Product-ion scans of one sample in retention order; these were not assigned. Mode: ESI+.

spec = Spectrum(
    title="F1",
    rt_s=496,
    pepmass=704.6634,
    mz=[59.0628, 184.0741, 185.0797, 372.1799, 510.3272, 519.3610, 542.9577, 583.4858, 625.3913, 644.4736, 669.4508, 687.4949, 702.3542, 704.6680],
    int=[96, 138, 22, 13, 21, 11, 11, 11, 12, 12, 30, 18, 18, 1000]
)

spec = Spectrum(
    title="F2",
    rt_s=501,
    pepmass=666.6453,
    mz=[59.0628, 264.2679, 282.2842, 300.2887, 311.2927, 337.2758, 369.3407, 590.5886, 631.4017, 631.5621, 648.6234, 649.3044, 649.5493, 666.6436],
    int=[51, 11, 10, 13, 57, 47, 92, 12, 11, 235, 157, 23, 33, 1000]
)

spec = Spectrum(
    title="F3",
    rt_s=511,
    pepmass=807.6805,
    mz=[59.0629, 184.0731, 185.0744, 444.0320, 624.5148, 624.5631, 696.2989, 747.4902, 747.5754, 747.5991, 748.4818, 748.5620, 805.0894, 807.6801],
    int=[56, 111, 13, 7, 9, 16, 8, 11, 15, 27, 8, 32, 7, 1000]
)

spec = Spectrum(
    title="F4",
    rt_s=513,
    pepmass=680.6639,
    mz=[59.0627, 439.2003, 495.2684, 551.3304, 604.6027, 607.3901, 622.6146, 662.6493, 663.4520, 680.6646],
    int=[88, 27, 82, 97, 35, 145, 26, 31, 399, 1000]
)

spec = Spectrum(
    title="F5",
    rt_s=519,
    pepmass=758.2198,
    mz=[147.0656, 184.0728, 207.0320, 221.0842, 281.0513, 299.0612, 326.9639, 341.0188, 355.0699, 359.0280, 415.0375, 429.0887, 503.1071, 758.2224],
    int=[14, 10, 12, 34, 154, 21, 14, 75, 50, 9, 52, 85, 128, 1000]
)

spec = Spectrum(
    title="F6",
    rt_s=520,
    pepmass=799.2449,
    mz=[59.0626, 184.0727, 217.0173, 411.0453, 587.0587, 605.0739, 781.0734, 799.2474],
    int=[96, 16, 147, 260, 16, 92, 18, 1000]
)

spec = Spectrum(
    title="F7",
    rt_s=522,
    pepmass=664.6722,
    mz=[59.0628, 278.2842, 279.2883, 440.2067, 495.2654, 496.2722, 552.3380, 584.4755, 608.3890, 629.5354, 646.6368, 647.5500, 647.6688, 664.6674],
    int=[63, 103, 118, 63, 56, 99, 112, 46, 149, 243, 604, 310, 102, 1000]
)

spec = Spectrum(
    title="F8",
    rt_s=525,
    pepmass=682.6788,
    mz=[59.0626, 264.2694, 265.2725, 488.9464, 496.2697, 552.3300, 553.3415, 601.6177, 609.3960, 619.6196, 637.6311, 664.6284, 665.4601, 682.6790],
    int=[101, 141, 89, 46, 56, 79, 91, 68, 184, 765, 288, 67, 767, 1000]
)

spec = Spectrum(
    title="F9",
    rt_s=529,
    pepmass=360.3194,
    mz=[85.0295, 105.0346, 127.0405, 145.0505, 163.0752, 249.1857, 318.9674, 324.2153, 325.1130, 342.2270, 343.1068, 343.1587, 343.2874, 360.3242],
    int=[66, 189, 76, 111, 1000, 53, 86, 156, 156, 126, 83, 246, 83, 950]
)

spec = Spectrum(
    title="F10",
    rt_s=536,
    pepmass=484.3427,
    mz=[59.0641, 101.0617, 185.1509, 203.1293, 217.1032, 217.1438, 217.1865, 422.1792, 424.1645, 424.1866, 467.2881, 467.3123, 467.3319, 484.3470],
    int=[34, 209, 33, 71, 25, 81, 22, 80, 40, 50, 74, 227, 372, 1000]
)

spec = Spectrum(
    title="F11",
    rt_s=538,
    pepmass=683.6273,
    mz=[368.3412, 383.3185, 384.3246, 385.3381, 386.3442, 409.3386, 410.3336, 578.5164, 586.4829, 610.3934, 638.6675, 665.6536, 666.4626, 683.6317],
    int=[58, 61, 40, 54, 73, 95, 99, 116, 39, 51, 52, 173, 200, 1000]
)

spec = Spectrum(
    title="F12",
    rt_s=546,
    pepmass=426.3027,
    mz=[59.0510, 87.0431, 101.0620, 195.0365, 217.1345, 247.1514, 279.1217, 288.9352, 336.8628, 354.8792, 372.8868, 409.2106, 409.2850, 426.3069],
    int=[37, 35, 310, 39, 37, 48, 89, 52, 163, 162, 127, 46, 659, 1000]
)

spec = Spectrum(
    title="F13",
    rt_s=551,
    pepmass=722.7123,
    mz=[59.0627, 264.2681, 369.3524, 425.3650, 449.3629, 451.3800, 575.5050, 579.3614, 646.6488, 664.6623, 687.4865, 704.6904, 705.4937, 722.7114],
    int=[115, 12, 60, 14, 11, 9, 18, 18, 34, 12, 28, 33, 73, 1000]
)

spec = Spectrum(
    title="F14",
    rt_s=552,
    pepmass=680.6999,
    mz=[369.3506, 439.2017, 495.2632, 551.3273, 607.3904, 663.4525, 680.6975],
    int=[56, 55, 249, 233, 329, 1000, 157]
)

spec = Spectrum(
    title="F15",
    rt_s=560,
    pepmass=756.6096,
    mz=[184.0735, 337.2400, 355.2534, 416.3036, 696.5816, 756.6020],
    int=[37, 179, 79, 38, 463, 1000]
)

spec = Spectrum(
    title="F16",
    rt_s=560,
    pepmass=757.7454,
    mz=[83.0879, 100.1132, 184.0700, 337.2441, 338.2454, 355.2495, 356.2469, 398.2789, 637.5475, 696.5973, 697.5907, 715.5908, 715.6362, 757.7437],
    int=[39, 266, 23, 91, 79, 15, 13, 16, 20, 18, 291, 32, 14, 1000]
)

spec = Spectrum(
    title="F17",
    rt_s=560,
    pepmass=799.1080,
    mz=[217.0174, 411.0462, 587.0575, 605.0734, 799.1062],
    int=[550, 1000, 42, 295, 176]
)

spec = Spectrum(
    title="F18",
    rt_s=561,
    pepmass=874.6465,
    mz=[217.0178, 680.6205, 874.6499],
    int=[458, 1000, 900]
)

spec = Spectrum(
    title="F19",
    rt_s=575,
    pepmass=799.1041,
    mz=[217.0171, 411.0471, 587.0623, 605.0766, 799.1049],
    int=[629, 1000, 79, 364, 183]
)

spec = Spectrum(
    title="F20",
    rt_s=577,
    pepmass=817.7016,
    mz=[59.0626, 184.0761, 544.4427, 606.5427, 623.5582, 646.4878, 759.5464, 759.5859, 800.6893, 817.6977],
    int=[76, 47, 22, 16, 8, 16, 75, 9, 27, 1000]
)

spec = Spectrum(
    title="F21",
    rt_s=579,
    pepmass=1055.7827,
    mz=[59.0637, 195.0326, 861.6761, 973.6792, 997.6277, 1002.4791, 1055.7828],
    int=[35, 29, 26, 33, 33, 33, 1000]
)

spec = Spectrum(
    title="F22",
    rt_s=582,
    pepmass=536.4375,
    mz=[95.0875, 119.0850, 133.1022, 157.0991, 173.1280, 195.1152, 269.2351, 281.0503, 326.9709, 333.2532, 444.3726, 457.3853, 519.1354, 536.4434],
    int=[65, 101, 69, 83, 73, 91, 81, 180, 63, 79, 121, 105, 132, 1000]
)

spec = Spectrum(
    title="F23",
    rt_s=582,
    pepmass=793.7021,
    mz=[59.0629, 369.3383, 493.4136, 494.4179, 496.4473, 520.4485, 520.4899, 522.4559, 548.4678, 603.5278, 604.5441, 717.6191, 776.4373, 793.7047],
    int=[69, 40, 40, 27, 27, 65, 27, 48, 21, 22, 22, 138, 33, 1000]
)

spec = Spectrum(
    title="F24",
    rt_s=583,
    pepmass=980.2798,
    mz=[221.0809, 281.0498, 295.0919, 299.0621, 341.0209, 355.0718, 415.0345, 429.0887, 503.1042, 599.5157, 963.2479, 963.2919, 977.0643, 980.2781],
    int=[18, 107, 15, 13, 37, 90, 18, 149, 94, 12, 23, 10, 10, 1000]
)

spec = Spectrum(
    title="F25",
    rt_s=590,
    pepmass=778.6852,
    mz=[221.0484, 473.3275, 479.4033, 481.4213, 505.4231, 507.4368, 521.4518, 535.4694, 549.4863, 577.5183, 743.6204, 760.7750, 761.6347, 778.6783],
    int=[43, 80, 52, 37, 64, 105, 101, 86, 53, 190, 362, 33, 98, 1000]
)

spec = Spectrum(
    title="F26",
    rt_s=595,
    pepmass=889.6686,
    mz=[411.0541, 573.4756, 574.4815, 575.4932, 576.5085, 601.5062, 601.5356, 602.5198, 604.5050, 604.5414, 872.7154, 889.6664],
    int=[6, 5, 16, 21, 22, 12, 35, 122, 5, 14, 15, 1000]
)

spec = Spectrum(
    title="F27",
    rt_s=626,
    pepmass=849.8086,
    mz=[549.4869, 550.4899, 551.5024, 552.5056, 575.5021, 576.5050, 577.5174, 578.5204, 603.5327, 604.5369, 832.7430],
    int=[334, 585, 251, 457, 589, 1000, 200, 428, 49, 129, 50]
)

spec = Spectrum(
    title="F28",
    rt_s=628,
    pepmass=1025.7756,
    mz=[116.9686, 195.0353, 575.4978, 577.5140, 601.5125, 603.5300, 879.7399, 1025.7662],
    int=[46, 1000, 224, 227, 233, 135, 46, 931]
)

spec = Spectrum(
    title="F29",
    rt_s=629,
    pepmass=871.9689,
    mz=[250.2580, 572.5679, 573.5038, 574.4658, 574.4895, 574.6011, 575.4963, 598.5765, 598.5991, 600.4937, 600.6001, 854.6576, 854.8091, 854.8449],
    int=[353, 1000, 48, 240, 48, 360, 48, 147, 98, 147, 344, 117, 322, 410]
)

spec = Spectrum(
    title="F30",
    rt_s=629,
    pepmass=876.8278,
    mz=[575.5031, 576.5063, 577.5110, 578.5213, 579.5248, 601.5183, 602.5223, 603.5256, 604.5369, 605.5406, 859.7642],
    int=[285, 826, 1000, 742, 771, 227, 854, 971, 94, 121, 251]
)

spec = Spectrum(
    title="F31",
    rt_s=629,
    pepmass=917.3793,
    mz=[611.8796, 612.8839, 613.8912, 614.8955],
    int=[157, 1000, 740, 87]
)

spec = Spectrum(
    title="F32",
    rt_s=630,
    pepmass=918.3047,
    mz=[612.8853, 613.8892, 614.8968],
    int=[223, 1000, 207]
)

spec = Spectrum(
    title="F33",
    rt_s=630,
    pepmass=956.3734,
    mz=[59.0637, 100.1136, 939.8087, 953.2908],
    int=[1000, 178, 205, 107]
)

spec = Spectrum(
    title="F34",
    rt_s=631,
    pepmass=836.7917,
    mz=[535.4725, 537.4863, 549.4875, 551.5029, 563.5031, 565.5171, 577.5165, 591.5349],
    int=[64, 589, 222, 277, 1000, 240, 499, 102]
)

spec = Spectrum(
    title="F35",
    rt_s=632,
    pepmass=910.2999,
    mz=[577.5280, 599.5046, 601.5168, 603.5310, 605.8400, 606.8467, 607.8539, 608.8560, 609.8658, 610.8650, 611.8727, 612.9062, 627.5356, 910.2991],
    int=[50, 111, 208, 185, 151, 172, 159, 136, 78, 62, 51, 25, 49, 1000]
)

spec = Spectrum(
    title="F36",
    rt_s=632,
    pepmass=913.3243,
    mz=[591.5320, 592.5385, 607.8531, 608.8591, 609.8638, 610.8692, 611.8760, 612.8863, 613.8887, 614.6290, 719.5668, 894.8633, 895.8658, 913.3190],
    int=[20, 17, 16, 203, 264, 233, 137, 79, 33, 12, 19, 46, 29, 1000]
)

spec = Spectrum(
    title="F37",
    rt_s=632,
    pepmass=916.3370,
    mz=[610.8732, 611.8788, 612.8846, 613.8913, 916.3395],
    int=[43, 445, 411, 147, 1000]
)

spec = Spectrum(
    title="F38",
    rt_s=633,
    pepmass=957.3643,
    mz=[59.0632, 100.1126, 351.2257, 673.5392, 954.3207, 957.3641],
    int=[45, 15, 6, 8, 10, 1000]
)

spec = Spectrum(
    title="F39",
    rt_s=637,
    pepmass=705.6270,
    mz=[59.0628, 161.1298, 184.0701, 195.0360, 229.1904, 243.2175, 247.2510, 287.2820, 308.2264, 369.3526, 651.4443, 687.4796, 687.6588, 705.6237],
    int=[345, 55, 94, 248, 57, 49, 50, 94, 97, 1000, 60, 269, 83, 858]
)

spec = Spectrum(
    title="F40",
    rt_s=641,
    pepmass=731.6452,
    mz=[59.0627, 184.0727, 195.0377, 369.3551, 731.6459],
    int=[357, 65, 61, 19, 1000]
)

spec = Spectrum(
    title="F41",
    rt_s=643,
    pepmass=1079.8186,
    mz=[116.9675, 195.0364, 1079.8159],
    int=[49, 867, 1000]
)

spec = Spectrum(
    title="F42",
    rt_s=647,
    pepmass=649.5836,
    mz=[81.0715, 149.1320, 161.1311, 175.1488, 243.2103, 287.2723, 333.2765, 347.2980, 361.3113, 369.3518, 373.3096, 401.3423, 631.4075, 649.5911],
    int=[19, 14, 10, 12, 13, 15, 11, 19, 116, 245, 79, 12, 13, 1000]
)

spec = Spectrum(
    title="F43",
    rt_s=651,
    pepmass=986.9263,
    mz=[100.1134, 321.3129, 338.3404, 369.3502, 605.5549, 706.6813, 968.9409, 969.8610],
    int=[235, 41, 1000, 505, 48, 136, 44, 81]
)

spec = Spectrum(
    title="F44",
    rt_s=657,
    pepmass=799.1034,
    mz=[217.0177, 411.0460, 587.0619, 605.0753, 799.1040],
    int=[625, 1000, 93, 306, 201]
)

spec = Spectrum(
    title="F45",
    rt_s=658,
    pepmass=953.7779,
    mz=[759.5496, 759.5671, 864.5411, 871.7692],
    int=[50, 88, 44, 1000]
)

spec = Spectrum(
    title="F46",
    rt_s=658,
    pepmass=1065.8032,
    mz=[217.0184, 871.7665, 1065.7900],
    int=[80, 1000, 687]
)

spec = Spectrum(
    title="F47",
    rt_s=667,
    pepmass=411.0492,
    mz=[195.0368, 217.0179, 411.0432],
    int=[146, 1000, 135]
)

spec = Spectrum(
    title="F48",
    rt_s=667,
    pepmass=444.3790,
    mz=[59.0626, 101.0556, 121.0984, 195.0363, 259.2491, 315.1628, 315.1788, 315.2605, 427.2348, 427.3205, 427.3642, 427.3803, 444.3777],
    int=[546, 84, 138, 88, 34, 111, 111, 111, 173, 419, 173, 549, 1000]
)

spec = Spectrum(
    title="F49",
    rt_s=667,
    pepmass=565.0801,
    mz=[195.0359, 268.9514, 310.9978, 329.0054, 371.0529, 565.0779],
    int=[254, 57, 56, 125, 1000, 98]
)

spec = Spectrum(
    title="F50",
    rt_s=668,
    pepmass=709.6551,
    mz=[59.0627, 195.0364, 217.0125, 237.0871, 406.2218, 709.6577],
    int=[401, 271, 109, 199, 149, 1000]
)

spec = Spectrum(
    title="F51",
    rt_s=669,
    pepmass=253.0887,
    mz=[59.0629, 116.9681, 134.9774, 195.0365, 253.0900],
    int=[394, 692, 48, 1000, 121]
)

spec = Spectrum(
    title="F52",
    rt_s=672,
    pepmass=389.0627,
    mz=[116.9682, 195.0360, 371.0537, 389.0650],
    int=[264, 1000, 189, 67]
)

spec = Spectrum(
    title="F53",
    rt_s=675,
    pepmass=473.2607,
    mz=[59.0617, 116.9679, 195.0364, 237.0826, 279.0938, 412.9724, 473.2649],
    int=[140, 173, 791, 1000, 170, 47, 643]
)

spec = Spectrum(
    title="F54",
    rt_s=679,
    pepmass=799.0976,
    mz=[217.0172, 411.0458, 587.0585, 605.0754, 799.1027],
    int=[530, 1000, 43, 292, 178]
)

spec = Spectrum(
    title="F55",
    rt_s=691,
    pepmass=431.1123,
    mz=[116.9678, 195.0352, 237.0824, 431.1103],
    int=[151, 658, 1000, 95]
)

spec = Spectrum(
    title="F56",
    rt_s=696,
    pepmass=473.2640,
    mz=[59.0628, 116.9679, 195.0372, 237.0829, 279.0934, 412.9632, 413.2597, 473.2654],
    int=[108, 163, 900, 1000, 219, 67, 51, 679]
)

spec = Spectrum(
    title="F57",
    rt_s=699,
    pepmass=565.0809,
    mz=[195.0356, 310.9964, 329.0072, 371.0544, 565.0775],
    int=[276, 66, 154, 1000, 91]
)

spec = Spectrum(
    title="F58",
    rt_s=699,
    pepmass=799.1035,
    mz=[217.0183, 411.0445, 587.0620, 605.0726, 799.1032],
    int=[463, 1000, 40, 274, 167]
)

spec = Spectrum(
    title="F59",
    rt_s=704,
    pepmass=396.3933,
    mz=[59.0628, 101.0603, 149.0235, 249.0728, 261.1485, 325.2172, 343.2332, 361.2547, 378.1870, 379.2132, 379.2505, 379.3048, 396.3933],
    int=[1000, 207, 534, 45, 53, 69, 62, 62, 99, 290, 219, 40, 449]
)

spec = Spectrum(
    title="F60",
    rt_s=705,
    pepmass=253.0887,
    mz=[59.0631, 116.9681, 134.9784, 195.0362, 253.0885],
    int=[416, 666, 56, 1000, 119]
)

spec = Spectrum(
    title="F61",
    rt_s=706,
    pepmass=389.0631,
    mz=[116.9682, 134.9782, 195.0362, 371.0550, 389.0643],
    int=[263, 40, 1000, 190, 69]
)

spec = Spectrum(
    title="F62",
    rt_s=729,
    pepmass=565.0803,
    mz=[195.0361, 310.9960, 329.0081, 371.0539, 565.0840],
    int=[275, 54, 143, 1000, 112]
)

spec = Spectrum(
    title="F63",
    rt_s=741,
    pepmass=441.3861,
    mz=[59.0628, 115.0750, 153.0029, 195.0344, 217.0179, 259.0601, 294.9687, 337.0145, 364.1958, 378.1836, 381.0181, 383.3066, 406.2407, 424.2539],
    int=[678, 110, 186, 308, 246, 121, 157, 109, 410, 554, 220, 1000, 260, 388]
)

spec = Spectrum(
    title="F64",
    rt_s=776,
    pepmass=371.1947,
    mz=[59.0626, 116.9680, 134.9781, 184.8564, 195.0361, 268.2609, 268.9506, 310.9955, 329.0065, 353.0413, 354.3796, 371.1996],
    int=[252, 471, 50, 46, 1000, 58, 94, 301, 302, 86, 68, 316]
)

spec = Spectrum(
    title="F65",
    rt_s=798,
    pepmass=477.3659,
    mz=[59.0636, 195.0347, 217.0236, 237.0857, 283.1089, 283.2253, 314.2806, 363.2988, 416.9622, 417.0573, 417.1453, 442.3270, 460.2904, 477.3684],
    int=[498, 499, 49, 52, 94, 216, 79, 149, 308, 91, 68, 188, 275, 1000]
)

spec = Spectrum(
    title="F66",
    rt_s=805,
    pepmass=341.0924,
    mz=[59.0635, 152.0611, 165.0690, 229.0378, 247.0513, 259.0638, 280.9277, 280.9556, 341.0940],
    int=[43, 33, 27, 45, 28, 623, 55, 77, 1000]
)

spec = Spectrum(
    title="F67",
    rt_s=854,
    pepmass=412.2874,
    mz=[87.0443, 195.0362, 196.0390, 217.0170, 218.0208, 232.9814, 250.9932, 293.0051, 310.9770, 352.0428, 371.1569, 395.2632],
    int=[48, 78, 61, 1000, 955, 128, 48, 152, 114, 113, 72, 312]
)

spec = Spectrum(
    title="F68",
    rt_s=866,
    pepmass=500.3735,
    mz=[59.0510, 117.0919, 175.1289, 195.0313, 217.0143, 233.1786, 306.1298, 374.9766, 438.1734, 440.1657, 465.2891, 483.3547, 483.4420, 500.3772],
    int=[72, 76, 134, 54, 46, 69, 49, 74, 110, 99, 60, 499, 92, 1000]
)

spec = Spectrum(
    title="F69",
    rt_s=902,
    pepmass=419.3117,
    mz=[71.0869, 85.1031, 127.1483, 149.0231, 195.0342, 251.0403, 256.9325, 275.1633, 293.1740, 314.9868, 334.1640, 359.0327, 401.2720, 419.3128],
    int=[143, 115, 235, 812, 152, 92, 100, 187, 147, 359, 117, 125, 97, 1000]
)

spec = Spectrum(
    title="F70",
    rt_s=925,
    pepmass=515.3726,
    mz=[59.0621, 195.0353, 217.0198, 237.0833, 238.9996, 321.2043, 321.2419, 345.0556, 454.9733, 455.0114, 455.2200, 457.1113, 498.4631, 515.3801],
    int=[110, 163, 108, 239, 280, 44, 165, 52, 126, 583, 108, 97, 31, 1000]
)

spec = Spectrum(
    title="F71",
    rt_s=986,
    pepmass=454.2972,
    mz=[101.0598, 149.0225, 217.0189, 218.0211, 259.0643, 260.0679, 394.1525, 394.1763, 394.2659, 413.2678, 437.2727, 437.3442, 437.4351, 454.2995],
    int=[125, 31, 114, 105, 323, 449, 40, 20, 54, 230, 56, 21, 28, 1000]
)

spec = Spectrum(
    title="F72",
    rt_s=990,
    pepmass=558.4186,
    mz=[59.0511, 117.0908, 175.1320, 233.1795, 406.2178, 498.1558, 523.4706, 541.3931, 558.4205],
    int=[53, 49, 70, 39, 18, 74, 138, 345, 1000]
)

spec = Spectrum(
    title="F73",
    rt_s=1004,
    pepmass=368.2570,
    mz=[59.0625, 101.0613, 149.0246, 159.1006, 186.9961, 195.0370, 293.2237, 293.2343, 307.9781, 308.0067, 333.2759, 351.2358, 351.2785, 368.2519],
    int=[15, 158, 24, 15, 16, 18, 19, 17, 37, 18, 36, 325, 27, 1000]
)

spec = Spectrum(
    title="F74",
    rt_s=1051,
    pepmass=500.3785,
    mz=[59.0534, 117.0911, 175.1353, 233.1757, 374.9618, 440.1544, 465.2809, 483.3521, 500.3747],
    int=[81, 65, 85, 28, 27, 34, 40, 569, 1000]
)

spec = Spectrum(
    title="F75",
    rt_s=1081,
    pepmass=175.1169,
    mz=[57.9366, 60.0577, 70.0672, 74.9624, 89.9860, 98.9632, 116.0717, 116.9469, 130.0986, 133.9743, 144.9579, 157.9749, 158.0926, 175.1184],
    int=[61, 88, 514, 86, 22, 30, 127, 42, 75, 214, 22, 62, 87, 1000]
)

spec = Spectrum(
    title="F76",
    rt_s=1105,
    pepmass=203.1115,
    mz=[61.9290, 82.9990, 101.0090, 102.9544, 111.0059, 119.0181, 120.9416, 143.0203, 143.0554, 161.0647, 161.9675, 162.0067, 185.0907, 203.1102],
    int=[84, 835, 1000, 184, 105, 140, 103, 236, 445, 298, 366, 112, 55, 98]
)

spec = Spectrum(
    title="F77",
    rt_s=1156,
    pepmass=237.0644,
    mz=[88.9370, 98.9757, 116.9679, 134.9782, 158.9967, 159.0327, 195.0358],
    int=[74, 218, 1000, 89, 113, 50, 923]
)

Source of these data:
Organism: Homo sapiens
Study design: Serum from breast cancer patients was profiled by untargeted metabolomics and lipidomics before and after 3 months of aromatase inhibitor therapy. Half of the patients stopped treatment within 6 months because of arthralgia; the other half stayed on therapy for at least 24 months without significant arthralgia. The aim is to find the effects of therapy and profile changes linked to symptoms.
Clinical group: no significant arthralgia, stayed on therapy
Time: baseline
Material: serum
Treatment: before aromatase inhibitor therapy
Method: positive mode
Project: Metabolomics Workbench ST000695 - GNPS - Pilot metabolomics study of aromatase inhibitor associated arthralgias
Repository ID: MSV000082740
